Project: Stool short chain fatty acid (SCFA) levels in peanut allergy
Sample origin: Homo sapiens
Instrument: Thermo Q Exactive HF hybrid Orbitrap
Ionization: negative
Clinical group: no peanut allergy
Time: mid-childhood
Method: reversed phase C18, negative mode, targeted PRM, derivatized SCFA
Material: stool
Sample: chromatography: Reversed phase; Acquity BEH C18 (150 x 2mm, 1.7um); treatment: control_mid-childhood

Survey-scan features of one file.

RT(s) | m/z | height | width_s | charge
496 | 241.8827 | 1.5e4 | 45 | -
496 | 182.9881 | 1.1e4 | 24 | -
496 | 275.9065 | 8.4e3 | 34 | -
496 | 207.9759 | 6.3e3 | 27 | -
496 | 267.8872 | 5.8e3 | 25 | -
496 | 300.9196 | 5.2e3 | 12 | -
496 | 277.9069 | 4.9e3 | 4 | -
496 | 385.8808 | 4.9e3 | 3 | -
496 | 421.8431 | 4.7e3 | 8 | -
496 | 188.8872 | 4.6e3 | 9 | -
496 | 375.8786 | 2.3e4 | 63 | -
496 | 370.8873 | 1.4e4 | 61 | -
496 | 182.9213 | 1.2e4 | 20 | -
496 | 181.0160 | 1.2e4 | 6 | -
496 | 202.9607 | 6.4e3 | 33 | -
496 | 316.8751 | 6.2e3 | 59 | -
496 | 192.9707 | 5.8e3 | 31 | -
496 | 382.9122 | 4.8e3 | 4 | -
496 | 193.0503 | 4.8e3 | 3 | -
497 | 361.8729 | 1.9e4 | 61 | -
497 | 334.9118 | 1.1e4 | 51 | -
497 | 282.9501 | 1.0e4 | 60 | -
497 | 417.9259 | 7.3e3 | 59 | -
497 | 187.9340 | 6.4e3 | 54 | -
497 | 249.9051 | 6.3e3 | 31 | -
497 | 256.9209 | 6.2e3 | 3 | -
497 | 154.0138 | 6.1e3 | 5 | -
497 | 166.0139 | 5.9e3 | 10 | -
497 | 196.9436 | 5.3e3 | 4 | -
497 | 287.9132 | 5.1e3 | 4 | -
497 | 226.9275 | 5.1e3 | 9 | -
497 | 305.9181 | 1.4e4 | 60 | -
497 | 228.9941 | 9.7e3 | 41 | -
497 | 180.9302 | 8.5e3 | 4 | -
497 | 269.9066 | 6.7e3 | 59 | -
497 | 472.1595 | 6.0e3 | 2 | -
497 | 272.9446 | 5.9e3 | 42 | -
497 | 214.9486 | 4.8e3 | 4 | -
498 | 456.8624 | 6.4e3 | 22 | -
498 | 352.8727 | 6.0e3 | 34 | -
498 | 216.9666 | 5.8e3 | 25 | -
498 | 228.1605 | 2.4e4 | 5 | -
498 | 226.9180 | 1.7e4 | 63 | -
498 | 299.0269 | 1.0e4 | 2 | -
498 | 171.0194 | 6.8e3 | 15 | -
498 | 240.9031 | 4.8e3 | 4 | -
498 | 468.8976 | 4.7e3 | 4 | -
498 | 392.8472 | 4.7e3 | 4 | -
498 | 196.0248 | 4.7e3 | 15 | -
498 | 388.8920 | 9.7e3 | 59 | -
498 | 248.0680 | 4.7e3 | 2 | -
498 | 339.9108 | 8.2e3 | 17 | -
498 | 323.9387 | 5.7e3 | 8 | -
498 | 423.8438 | 5.2e3 | 4 | -
498 | 210.9287 | 5.2e3 | 6 | -
499 | 246.9654 | 1.4e4 | 60 | -
499 | 199.8992 | 9.1e3 | 6 | -
499 | 280.0943 | 9.0e3 | 3 | -
499 | 278.9715 | 4.9e3 | 11 | -
499 | 420.8605 | 4.8e3 | 8 | -
499 | 358.8616 | 6.4e3 | 2 | -
499 | 289.8907 | 5.0e3 | 13 | -
499 | 326.8550 | 4.8e3 | 12 | -
499 | 492.8066 | 4.6e3 | 4 | -
499 | 321.9431 | 7.1e3 | 59 | -
499 | 295.8822 | 5.3e3 | 7 | -
499 | 355.8558 | 5.2e3 | 11 | -
500 | 356.8313 | 8.4e3 | 59 | -
500 | 323.9009 | 7.1e3 | 40 | -
500 | 345.8648 | 6.0e3 | 4 | -
500 | 183.9127 | 5.3e3 | 4 | -
500 | 434.8742 | 5.0e3 | 2 | -
500 | 235.8596 | 4.8e3 | 2 | -
500 | 168.9233 | 4.8e3 | 10 | -
500 | 317.8926 | 4.6e3 | 4 | -
500 | 225.0452 | 4.6e3 | 2 | -
500 | 324.8828 | 9.0e3 | 59 | -
500 | 159.8932 | 6.1e3 | 9 | -
500 | 280.9387 | 4.9e3 | 6 | -
500 | 435.8949 | 4.9e3 | 7 | -
500 | 339.2005 | 4.6e3 | 5 | -
501 | 489.8304 | 6.6e3 | 38 | -
501 | 212.0199 | 8.6e3 | 12 | -
501 | 168.0021 | 4.7e3 | 11 | -
502 | 174.9149 | 2.2e4 | 7 | -
502 | 199.8987 | 8.2e3 | 3 | -
502 | 256.9210 | 5.6e3 | 23 | -
502 | 364.8788 | 5.7e3 | 4 | -
502 | 475.8606 | 4.8e3 | 3 | -
502 | 235.9928 | 4.6e3 | 1 | -
502 | 447.9103 | 7.0e3 | 57 | -
502 | 385.9767 | 1.5e4 | 4 | -
502 | 160.8413 | 5.4e3 | 13 | -
502 | 162.8384 | 4.6e3 | 10 | -
503 | 287.9132 | 4.6e3 | 6 | -
503 | 316.1982 | 1.7e4 | 3 | -
503 | 235.8637 | 7.9e3 | 5 | -
503 | 180.9307 | 6.4e3 | 5 | -
503 | 156.8946 | 6.3e3 | 44 | -
503 | 207.9843 | 6.1e3 | 15 | -
503 | 297.9013 | 2.0e4 | 62 | -
503 | 235.9903 | 1.4e4 | 7 | -
503 | 181.0158 | 1.1e4 | 10 | -
503 | 438.8747 | 7.4e3 | 13 | -
503 | 231.9556 | 5.9e3 | 6 | -
503 | 339.2005 | 5.9e3 | 6 | -
503 | 229.0719 | 5.8e3 | 14 | -
503 | 271.9023 | 5.8e3 | 14 | -
503 | 259.1555 | 5.0e3 | 4 | -
504 | 286.9127 | 7.8e3 | 12 | -
504 | 423.8434 | 6.5e3 | 5 | -
504 | 210.9298 | 4.9e3 | 6 | -
504 | 198.9223 | 4.7e3 | 3 | -
504 | 309.8570 | 1.2e4 | 59 | -
504 | 256.9375 | 5.1e3 | 16 | -
504 | 410.8788 | 4.7e3 | 7 | -
505 | 386.8631 | 4.7e3 | 2 | -
505 | 338.1002 | 8.0e3 | 3 | -
505 | 389.8924 | 6.9e3 | 58 | -
505 | 416.8476 | 5.2e3 | 8 | -
505 | 365.9029 | 4.9e3 | 4 | -
505 | 323.9388 | 4.9e3 | 2 | -
506 | 226.9276 | 5.4e3 | 1 | -
506 | 169.0501 | 4.7e3 | 6 | -
506 | 174.0016 | 8.1e3 | 58 | -
506 | 445.8324 | 4.8e3 | 2 | -
506 | 183.9128 | 4.6e3 | 3 | -
506 | 295.8822 | 5.7e3 | 27 | -
506 | 354.8962 | 5.5e3 | 3 | -
506 | 317.8927 | 4.9e3 | 5 | -
506 | 217.8655 | 2.2e4 | 59 | -
506 | 230.9000 | 6.2e3 | 57 | -
506 | 415.8674 | 5.7e3 | 48 | -
506 | 387.8766 | 5.0e3 | 2 | -
506 | 324.9431 | 5.0e3 | 11 | -
507 | 227.0925 | 7.9e3 | 46 | -
507 | 333.8955 | 7.4e3 | 17 | -
508 | 420.8421 | 2.3e4 | 61 | -
508 | 273.9189 | 9.0e3 | 59 | -
508 | 196.9464 | 8.1e3 | 5 | -
508 | 309.8706 | 7.5e3 | 45 | -
508 | 384.1320 | 1.7e4 | 4 | -
508 | 436.0746 | 1.3e4 | 3 | -
508 | 491.0279 | 1.0e4 | 3 | -
508 | 306.0736 | 9.8e3 | 4 | -
508 | 159.0656 | 9.0e3 | 14 | -
508 | 482.0803 | 6.6e3 | 2 | -
508 | 347.1024 | 5.8e3 | 2 | -
508 | 300.9196 | 5.3e3 | 6 | -
508 | 382.0239 | 4.9e3 | 3 | -
508 | 435.8948 | 4.7e3 | 1 | -
508 | 430.0576 | 8.8e3 | 3 | -
508 | 355.8558 | 6.3e3 | 12 | -
508 | 397.9981 | 5.6e3 | 2 | -
508 | 386.8629 | 5.3e3 | 2 | -
508 | 370.1163 | 5.2e3 | 2 | -
509 | 398.9881 | 1.1e4 | 3 | 1
509 | 380.0260 | 6.8e3 | 3 | -
509 | 404.0639 | 5.5e3 | 2 | -
509 | 216.9371 | 5.3e3 | 12 | -
509 | 325.9016 | 1.4e4 | 59 | -
509 | 396.9903 | 1.2e4 | 4 | -
509 | 274.9607 | 5.8e3 | 15 | -
509 | 470.9701 | 5.5e3 | 2 | -
509 | 189.0529 | 4.8e3 | 15 | -
509 | 166.9261 | 9.9e3 | 21 | -
509 | 302.1063 | 8.1e3 | 3 | -
509 | 301.9348 | 6.9e3 | 42 | -
509 | 204.9367 | 6.4e3 | 58 | -
509 | 218.9703 | 5.5e3 | 27 | -
509 | 177.9517 | 4.8e3 | 8 | -
509 | 252.9969 | 1.2e4 | 58 | -
509 | 267.8484 | 7.2e3 | 57 | -
509 | 169.0500 | 5.3e3 | 6 | -
509 | 220.9128 | 5.2e3 | 18 | -
510 | 469.9139 | 7.0e3 | 44 | -
510 | 420.8603 | 5.4e3 | 19 | -
510 | 365.8899 | 8.2e3 | 9 | -
510 | 308.9075 | 5.6e3 | 12 | -
510 | 290.9495 | 4.9e3 | 18 | -
511 | 294.1102 | 9.0e3 | 3 | -
511 | 223.9021 | 8.1e3 | 40 | -
511 | 194.9878 | 6.8e3 | 7 | -
511 | 170.8703 | 5.0e3 | 10 | -
511 | 168.0020 | 6.1e3 | 8 | -
511 | 160.8920 | 6.0e3 | 22 | -
511 | 162.9818 | 5.1e3 | 2 | -
511 | 199.0585 | 4.8e3 | 7 | -
511 | 468.8975 | 4.7e3 | 11 | -
511 | 194.9664 | 4.6e3 | 13 | -
512 | 302.8997 | 2.0e4 | 61 | -
512 | 301.0310 | 4.6e3 | 6 | -
512 | 183.9127 | 4.6e3 | 8 | -
512 | 179.0345 | 4.6e3 | 20 | -
512 | 207.8366 | 1.7e4 | 60 | -
512 | 180.9294 | 1.1e4 | 7 | -
512 | 199.8991 | 9.8e3 | 8 | -
512 | 360.9750 | 6.0e3 | 56 | -
512 | 380.9235 | 5.2e3 | 23 | -
512 | 174.9145 | 2.2e4 | 6 | -
